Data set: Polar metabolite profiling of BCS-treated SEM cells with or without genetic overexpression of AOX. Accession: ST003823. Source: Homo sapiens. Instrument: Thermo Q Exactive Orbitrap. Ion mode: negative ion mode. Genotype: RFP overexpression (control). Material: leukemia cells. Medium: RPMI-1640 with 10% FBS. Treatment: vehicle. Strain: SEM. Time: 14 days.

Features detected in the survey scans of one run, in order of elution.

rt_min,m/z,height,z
10.19,116.983,9.4e4,-
10.19,112.999,8.6e4,-
10.19,258.038,7.8e4,-
10.19,504.008,7.4e4,-
10.19,430.062,7.1e4,-
10.19,227.165,5.7e4,-
10.21,302.534,6.5e5,2
10.21,361.019,7.9e4,-
10.22,628.059,1.5e5,1
10.22,129.015,1.0e5,-
10.22,279.233,9.9e4,-
10.22,99.045,8.8e4,-
10.22,227.961,6.7e4,-
10.22,177.004,6.3e4,-
10.22,455.073,5.6e4,-
10.22,189.004,5.5e4,-
10.22,247.967,5.5e4,-
10.24,342.076,6.0e4,-
10.24,424.042,3.3e5,-
10.24,613.143,2.3e5,1
10.24,189.052,7.7e4,-
10.24,209.019,6.5e4,-
10.24,440.999,6.0e4,-
10.24,141.056,5.5e4,-
10.24,227.129,5.4e4,-
10.27,408.031,1.4e5,-
10.27,313.004,8.5e4,-
10.27,253.050,8.0e4,-
10.29,406.031,3.1e5,-
10.29,154.981,7.9e4,-
10.29,390.981,6.2e4,-
10.31,407.028,9.9e5,-
10.32,143.071,2.6e5,-
10.32,755.080,2.5e5,1
10.32,257.981,2.0e5,-
10.32,377.034,9.8e4,-
10.32,102.028,8.8e4,-
10.32,155.108,7.5e4,-
10.32,247.031,7.5e4,-
10.32,167.037,6.3e4,-
10.32,169.123,5.4e4,-
10.35,105.019,1.1e6,1
10.35,197.979,1.8e5,-
10.35,421.024,1.4e5,-
10.35,365.009,7.1e4,-
10.35,142.051,7.0e4,-
10.35,174.964,7.0e4,-
10.37,423.022,6.0e5,1
10.37,341.073,5.1e5,-
10.37,422.026,1.3e5,-
10.37,578.960,1.2e5,-
10.37,228.996,3.2e5,1
10.37,437.019,1.9e5,-
10.37,415.037,1.8e5,1
10.37,321.046,9.4e4,-
10.37,197.913,8.8e4,-
10.37,399.042,8.7e4,-
10.37,187.061,7.9e4,-
10.37,310.988,7.0e4,-
10.37,118.998,6.6e4,-
10.37,379.031,5.5e4,-
10.42,459.001,8.2e4,-
10.42,121.029,8.3e5,-
10.45,115.076,7.9e5,-
10.45,112.988,5.7e5,-
10.45,151.994,1.5e5,-
10.45,153.092,7.0e4,-
10.45,125.061,5.7e4,-
10.47,294.083,1.8e5,-
10.47,123.999,8.2e5,-
10.47,198.059,9.4e4,-
10.47,197.999,8.8e4,-
10.47,170.028,6.5e4,-
10.47,347.041,6.4e4,-
10.50,127.004,8.8e5,-
10.50,366.068,1.9e5,-
10.50,237.124,1.3e5,1
10.50,199.134,8.3e4,-
10.50,175.035,7.2e4,-
10.50,136.994,7.0e4,-
10.50,197.007,6.1e4,-
10.50,74.025,5.9e4,-
10.52,351.057,1.7e5,1
10.52,373.040,1.0e5,-
10.52,278.998,7.6e4,-
10.52,201.004,3.3e5,-
10.52,103.004,2.4e5,-
10.52,197.913,9.8e4,-
10.52,90.971,6.8e4,-
10.52,84.009,6.1e4,-
10.55,323.062,1.5e5,1
10.55,219.968,1.0e5,-
10.55,366.040,9.0e4,-
10.55,197.974,8.9e4,-
10.55,229.012,7.3e4,-
10.55,154.003,5.9e4,-
10.55,139.076,5.8e4,-
10.57,128.035,9.1e5,1
10.57,381.981,1.9e5,1
10.60,123.999,8.0e5,-
10.60,121.029,7.8e5,-
10.60,365.036,5.7e5,-
10.60,112.988,5.3e5,-
10.60,134.017,5.3e5,-
10.60,172.025,3.9e5,-
10.60,86.025,1.8e5,-
10.60,349.041,1.7e5,-
10.60,379.069,1.5e5,-
10.60,174.013,1.5e5,-
10.60,261.109,1.4e5,1
10.60,174.963,8.0e4,-
10.60,229.035,6.4e4,-
10.60,126.020,6.2e4,-
10.60,348.058,5.7e4,-
10.60,310.988,5.5e4,-
10.62,333.059,5.1e5,1
10.62,337.041,5.9e4,-
10.63,201.038,4.0e5,-
10.63,129.092,3.8e5,-
10.63,225.062,8.0e4,-
10.63,235.014,7.2e4,-
10.63,382.550,7.0e4,-
10.63,366.108,6.6e4,-
10.63,241.030,6.3e4,-
10.63,239.129,5.9e4,-
10.64,365.054,1.3e5,-
10.65,161.046,1.0e6,1
10.65,71.014,3.6e5,-
10.65,359.120,3.5e5,1
10.65,236.988,2.9e5,1
10.65,395.064,2.4e5,1
10.65,259.022,2.3e5,1
10.65,239.077,2.1e5,-
10.65,215.033,1.9e5,-
10.65,299.015,1.6e5,-
10.65,170.994,1.5e5,-
10.65,397.080,1.4e5,1
10.65,332.031,1.1e5,-
10.65,159.030,1.0e5,-
10.65,78.959,9.9e4,-
10.65,394.068,7.2e4,-
10.65,109.041,6.9e4,-
10.65,282.033,6.9e4,-
10.65,221.012,6.8e4,-
10.65,205.052,6.3e4,-
10.65,217.030,5.6e4,-
10.67,320.067,3.1e5,-
10.67,283.030,1.9e5,-
10.67,367.105,1.8e5,1
10.67,315.016,1.0e5,-
10.67,319.012,7.9e4,-
10.67,361.007,6.1e4,-
10.68,351.038,2.6e5,1
10.68,125.024,1.5e5,-
10.68,277.033,1.3e5,-
10.68,221.060,1.3e5,-
10.68,314.965,1.2e5,-
10.68,141.019,1.1e5,-
10.68,177.004,1.0e5,-
10.68,305.032,6.8e4,-
10.68,125.002,6.7e4,-
10.68,154.996,6.5e4,-
10.70,275.021,6.7e5,1
10.70,363.074,1.4e5,1
10.70,359.043,1.0e6,1
10.70,316.036,7.7e5,-
10.70,309.046,6.2e5,1
10.70,395.968,5.7e5,-
10.70,351.057,5.1e5,1
10.70,333.027,4.1e5,1
10.70,375.038,3.6e5,1
10.70,396.960,2.9e5,1
10.70,257.981,2.6e5,1
10.70,361.023,2.6e5,1
10.70,393.048,2.4e5,-
10.70,358.047,2.3e5,-
10.70,175.033,2.1e5,-
10.70,174.017,1.6e5,-
10.70,273.073,1.5e5,-
10.70,373.039,1.4e5,-
10.70,274.025,1.4e5,-
10.70,374.041,1.3e5,-
10.70,503.054,8.7e4,-
10.70,308.992,8.6e4,-
10.70,253.002,7.9e4,-
10.70,185.987,7.6e4,-
10.70,269.212,7.1e4,-
10.70,357.027,6.8e4,-
10.70,225.150,6.3e4,-
10.70,193.035,5.9e4,-
10.70,395.009,5.9e4,-
10.70,360.026,5.7e4,-
10.73,307.031,2.9e5,1
10.73,303.036,1.1e5,-
10.73,133.021,9.4e4,-
10.73,174.947,9.0e4,-
10.73,197.999,8.5e4,-
10.73,235.991,7.6e4,-
10.73,153.990,6.2e4,-
10.73,113.035,6.0e4,-
